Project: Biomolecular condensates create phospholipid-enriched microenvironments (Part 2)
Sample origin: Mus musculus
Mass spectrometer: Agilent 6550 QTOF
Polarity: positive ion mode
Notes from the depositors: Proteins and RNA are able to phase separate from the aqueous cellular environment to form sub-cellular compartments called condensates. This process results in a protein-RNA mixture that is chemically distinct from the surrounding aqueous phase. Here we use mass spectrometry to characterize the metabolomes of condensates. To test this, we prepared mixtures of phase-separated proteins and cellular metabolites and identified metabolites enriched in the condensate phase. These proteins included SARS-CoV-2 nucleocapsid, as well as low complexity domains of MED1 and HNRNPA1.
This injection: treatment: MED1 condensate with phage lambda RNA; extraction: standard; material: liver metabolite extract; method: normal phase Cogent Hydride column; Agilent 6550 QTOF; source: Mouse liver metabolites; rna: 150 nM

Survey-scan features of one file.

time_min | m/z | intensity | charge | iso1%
26.50 | 184.1 | 2.5e4 | - | -
26.50 | 149.1 | 1.7e4 | - | -
26.50 | 645.1 | 1.5e4 | - | -
26.50 | 667.1 | 7.4e3 | - | -
26.50 | 375.0 | 6.7e3 | - | -
26.50 | 411.0 | 4.3e3 | - | -
26.51 | 353.0 | 3.1e4 | 1 | 13
26.51 | 347.1 | 3.1e3 | - | -
26.53 | 391.0 | 1.3e4 | - | -
26.55 | 143.1 | 2.0e4 | - | -
26.55 | 212.2 | 1.2e4 | - | -
26.55 | 226.2 | 9.9e3 | - | -
26.55 | 130.1 | 9.3e3 | - | -
26.55 | 428.9 | 8.2e3 | - | -
26.56 | 129.1 | 1.7e4 | - | -
26.56 | 238.1 | 8.0e3 | - | -
26.56 | 466.9 | 6.3e3 | - | -
26.56 | 124.1 | 5.6e3 | - | -
26.58 | 284.1 | 3.4e4 | - | -
26.58 | 223.0 | 3.1e4 | 1 | 15
26.58 | 218.9 | 2.5e4 | 1 | 16
26.58 | 303.1 | 2.0e4 | - | -
26.58 | 194.1 | 1.5e4 | - | -
26.58 | 227.1 | 1.5e4 | - | -
26.58 | 130.1 | 1.5e4 | - | -
26.58 | 414.9 | 1.4e4 | - | -
26.58 | 222.1 | 1.4e4 | - | -
26.58 | 255.2 | 1.2e4 | 1 | 23
26.58 | 206.1 | 1.2e4 | - | -
26.58 | 185.1 | 1.2e4 | - | -
26.58 | 512.9 | 9.7e3 | - | -
26.58 | 97.0 | 8.1e3 | - | -
26.58 | 142.1 | 8.1e3 | - | -
26.58 | 122.1 | 7.9e3 | - | -
26.58 | 236.1 | 7.9e3 | - | -
26.58 | 189.2 | 6.6e3 | - | -
26.58 | 252.2 | 6.2e3 | - | -
26.58 | 207.1 | 5.5e3 | - | -
26.58 | 564.9 | 4.6e3 | - | -
26.58 | 182.1 | 4.4e3 | - | -
26.58 | 144.1 | 4.3e3 | - | -
26.58 | 264.2 | 3.0e3 | - | -
26.58 | 205.2 | 3.0e3 | - | -
26.59 | 155.1 | 3.5e4 | 1 | 15
26.59 | 580.9 | 3.4e4 | - | -
26.59 | 678.8 | 3.0e4 | - | -
26.59 | 316.9 | 2.8e4 | - | -
26.59 | 432.9 | 2.7e4 | - | -
26.59 | 242.3 | 2.4e4 | - | -
26.59 | 236.0 | 2.3e4 | - | -
26.59 | 41.0 | 2.2e4 | - | -
26.59 | 193.1 | 2.0e4 | - | -
26.59 | 233.1 | 1.8e4 | - | -
26.59 | 776.8 | 1.7e4 | 1 | 27
26.59 | 116.1 | 1.7e4 | - | -
26.59 | 278.2 | 1.6e4 | - | -
26.59 | 680.8 | 1.6e4 | - | -
26.59 | 192.1 | 1.5e4 | - | -
26.59 | 137.9 | 1.5e4 | - | -
26.59 | 484.9 | 1.4e4 | - | -
26.59 | 383.0 | 1.4e4 | - | -
26.59 | 582.9 | 1.3e4 | - | -
26.59 | 116.1 | 1.3e4 | - | -
26.59 | 128.1 | 1.2e4 | - | -
26.59 | 100.1 | 1.1e4 | - | -
26.59 | 119.1 | 1.1e4 | - | -
26.59 | 122.1 | 1.1e4 | - | -
26.59 | 234.2 | 1.0e4 | - | -
26.59 | 132.1 | 1.0e4 | - | -
26.59 | 161.1 | 9.9e3 | - | -
26.59 | 110.1 | 9.7e3 | - | -
26.59 | 120.9 | 9.4e3 | - | -
26.59 | 150.1 | 9.3e3 | - | -
26.59 | 136.1 | 9.2e3 | - | -
26.59 | 421.0 | 9.2e3 | - | -
26.59 | 266.1 | 8.6e3 | - | -
26.59 | 195.2 | 8.4e3 | - | -
26.59 | 102.1 | 7.9e3 | - | -
26.59 | 199.1 | 7.6e3 | - | -
26.59 | 94.1 | 7.5e3 | - | -
26.59 | 108.1 | 7.4e3 | - | -
26.59 | 152.1 | 7.0e3 | - | -
26.59 | 220.1 | 6.8e3 | - | -
26.59 | 218.1 | 6.0e3 | - | -
26.59 | 164.1 | 6.0e3 | - | -
26.59 | 205.1 | 5.8e3 | - | -
26.59 | 421.9 | 5.5e3 | - | -
26.59 | 279.2 | 5.5e3 | - | -
26.59 | 214.2 | 5.3e3 | - | -
26.59 | 153.1 | 5.2e3 | - | -
26.59 | 196.1 | 4.9e3 | - | -
26.59 | 85.0 | 4.8e3 | - | -
26.59 | 141.0 | 4.7e3 | - | -
26.59 | 248.2 | 3.8e3 | - | -
26.59 | 141.1 | 3.8e3 | - | -
26.59 | 196.2 | 3.4e3 | - | -
26.59 | 164.1 | 3.3e3 | - | -
26.59 | 168.1 | 3.3e3 | - | -
26.59 | 165.1 | 3.2e3 | - | -
26.59 | 240.2 | 2.8e3 | - | -
26.59 | 175.1 | 2.7e3 | - | -
26.61 | 124.1 | 3.2e4 | - | -
26.61 | 115.1 | 3.1e4 | - | -
26.61 | 88.1 | 2.5e4 | - | -
26.61 | 128.1 | 1.9e4 | - | -
26.61 | 125.1 | 1.9e4 | - | -
26.61 | 85.1 | 1.8e4 | - | -
26.61 | 86.1 | 1.6e4 | - | -
26.61 | 142.1 | 1.5e4 | - | -
26.61 | 155.1 | 1.5e4 | - | -
26.61 | 123.1 | 1.4e4 | - | -
26.61 | 130.2 | 1.1e4 | - | -
26.61 | 154.1 | 1.1e4 | - | -
26.61 | 167.1 | 1.1e4 | - | -
26.61 | 109.1 | 1.1e4 | - | -
26.61 | 188.2 | 9.6e3 | - | -
26.61 | 99.1 | 9.5e3 | - | -
26.61 | 162.1 | 9.3e3 | - | -
26.61 | 95.1 | 8.2e3 | - | -
26.61 | 152.1 | 6.0e3 | - | -
26.61 | 87.1 | 5.8e3 | - | -
26.61 | 133.1 | 5.1e3 | - | -
26.61 | 277.1 | 5.0e3 | - | -
26.61 | 151.1 | 5.0e3 | - | -
26.61 | 207.1 | 4.9e3 | - | -
26.61 | 182.2 | 4.8e3 | - | -
26.61 | 181.1 | 4.3e3 | - | -
26.61 | 114.1 | 3.6e3 | - | -
26.61 | 208.0 | 3.6e3 | - | -
26.61 | 84.1 | 3.5e3 | - | -
26.61 | 441.3 | 3.3e3 | - | -
26.61 | 363.2 | 3.3e3 | - | -
26.61 | 230.2 | 2.4e3 | - | -
26.63 | 246.2 | 1.8e4 | - | -
26.63 | 161.1 | 1.3e4 | - | -
26.63 | 126.1 | 1.3e4 | - | -
26.63 | 850.9 | 1.2e4 | 1 | 27
26.63 | 164.1 | 8.5e3 | - | -
26.63 | 168.1 | 7.6e3 | - | -
26.63 | 852.9 | 6.3e3 | - | -
26.63 | 146.1 | 5.5e3 | - | -
26.63 | 381.2 | 2.7e3 | - | -
26.63 | 429.3 | 2.3e3 | - | -
26.64 | 775.0 | 1.5e4 | 1 | 34
26.64 | 100.1 | 1.1e4 | - | -
26.64 | 320.2 | 6.5e3 | - | -
26.64 | 298.2 | 5.6e3 | - | -
26.64 | 834.9 | 4.0e3 | - | -
26.64 | 181.2 | 3.9e3 | - | -
26.64 | 101.1 | 3.5e3 | - | -
26.64 | 814.9 | 3.5e3 | - | -
26.64 | 273.1 | 2.7e3 | - | -
26.64 | 313.3 | 2.5e3 | - | -
26.66 | 117.1 | 3.5e4 | - | -
26.66 | 383.3 | 1.5e4 | 1 | 24
26.66 | 461.4 | 1.1e4 | 1 | 27
26.66 | 812.9 | 8.3e3 | 1 | 28
26.66 | 777.0 | 5.7e3 | - | -
26.66 | 796.9 | 3.4e3 | - | -
26.66 | 327.2 | 3.2e3 | - | -
26.66 | 271.2 | 2.8e3 | - | -
26.66 | 397.3 | 2.5e3 | - | -
26.66 | 836.9 | 2.2e3 | - | -
26.68 | 227.2 | 5.9e3 | - | -
26.68 | 155.1 | 4.0e3 | - | -
26.68 | 343.2 | 3.8e3 | - | -
26.68 | 109.1 | 3.8e3 | - | -
26.68 | 315.2 | 3.7e3 | - | -
26.68 | 355.3 | 3.4e3 | - | -
26.68 | 341.3 | 3.2e3 | - | -
26.68 | 411.4 | 3.0e3 | - | -
26.68 | 162.1 | 2.9e3 | - | -
26.68 | 257.2 | 2.2e3 | - | -
26.68 | 341.3 | 2.2e3 | - | -
26.69 | 737.0 | 1.8e4 | 1 | 26
26.69 | 119.1 | 1.6e4 | - | -
26.69 | 88.1 | 1.3e4 | - | -
26.69 | 384.0 | 1.2e4 | 1 | 21
26.69 | 85.1 | 7.2e3 | - | -
26.69 | 759.0 | 7.0e3 | - | -
26.69 | 329.2 | 4.2e3 | - | -
26.69 | 217.1 | 4.2e3 | - | -
26.69 | 357.3 | 4.0e3 | - | -
26.69 | 327.3 | 3.3e3 | - | -
26.69 | 357.3 | 2.9e3 | - | -
26.71 | 153.1 | 1.1e4 | - | -
26.71 | 122.1 | 7.8e3 | - | -
26.71 | 180.1 | 6.9e3 | - | -
26.71 | 739.0 | 5.9e3 | - | -
26.71 | 191.1 | 5.1e3 | - | -
26.71 | 354.0 | 3.1e3 | - | -
26.71 | 383.3 | 3.1e3 | - | -
26.71 | 183.1 | 2.6e3 | - | -
26.71 | 99.1 | 2.6e3 | - | -
26.71 | 761.0 | 2.3e3 | - | -
26.73 | 192.1 | 9.6e3 | - | -
26.73 | 721.0 | 8.5e3 | - | -
26.73 | 1067.1 | 4.6e3 | - | -
26.73 | 187.1 | 4.5e3 | - | -
26.73 | 1051.1 | 4.0e3 | - | -
26.73 | 371.3 | 3.6e3 | - | -
26.73 | 401.2 | 3.5e3 | - | -
26.73 | 229.1 | 3.1e3 | - | -
26.73 | 723.0 | 2.8e3 | - | -
26.74 | 699.1 | 2.8e4 | 1 | 23
26.74 | 462.1 | 1.4e4 | - | -
26.74 | 247.1 | 1.4e4 | - | -
26.74 | 1029.1 | 8.5e3 | - | -
26.74 | 103.1 | 6.8e3 | - | -
26.74 | 433.2 | 6.3e3 | - | -
26.74 | 369.2 | 5.7e3 | - | -
26.74 | 259.1 | 5.4e3 | - | -
26.74 | 385.3 | 3.9e3 | - | -
26.74 | 371.2 | 3.2e3 | - | -
26.76 | 350.2 | 2.6e4 | - | -
26.76 | 449.3 | 1.4e4 | 1 | 33
26.76 | 421.3 | 4.5e3 | - | -
26.76 | 359.1 | 4.5e3 | - | -
26.78 | 991.1 | 1.4e4 | - | -
26.78 | 683.1 | 1.4e4 | - | -
26.78 | 1013.1 | 5.3e3 | - | -
26.78 | 993.1 | 4.9e3 | - | -
26.79 | 923.0 | 5.3e3 | - | -
26.81 | 1006.1 | 7.9e3 | - | -
26.86 | 371.3 | 9.3e3 | - | -
26.86 | 283.3 | 8.1e3 | - | -
26.88 | 225.1 | 1.5e4 | - | -
26.91 | 663.1 | 1.3e4 | - | -
27.11 | 342.2 | 1.6e4 | - | -
27.11 | 325.2 | 1.4e4 | - | -
27.16 | 204.1 | 1.4e4 | - | -
27.17 | 420.3 | 1.4e4 | - | -
27.37 | 222.1 | 2.3e4 | - | -
27.42 | 968.1 | 1.7e4 | - | -
27.52 | 317.1 | 1.7e4 | - | -
27.62 | 149.0 | 1.8e4 | - | -
27.64 | 317.1 | 3.2e4 | - | -
27.69 | 638.1 | 1.7e4 | - | -
27.79 | 317.1 | 2.9e4 | - | -
27.80 | 638.1 | 1.9e4 | - | -
28.15 | 638.1 | 1.9e4 | - | -
28.58 | 149.0 | 2.1e4 | - | -
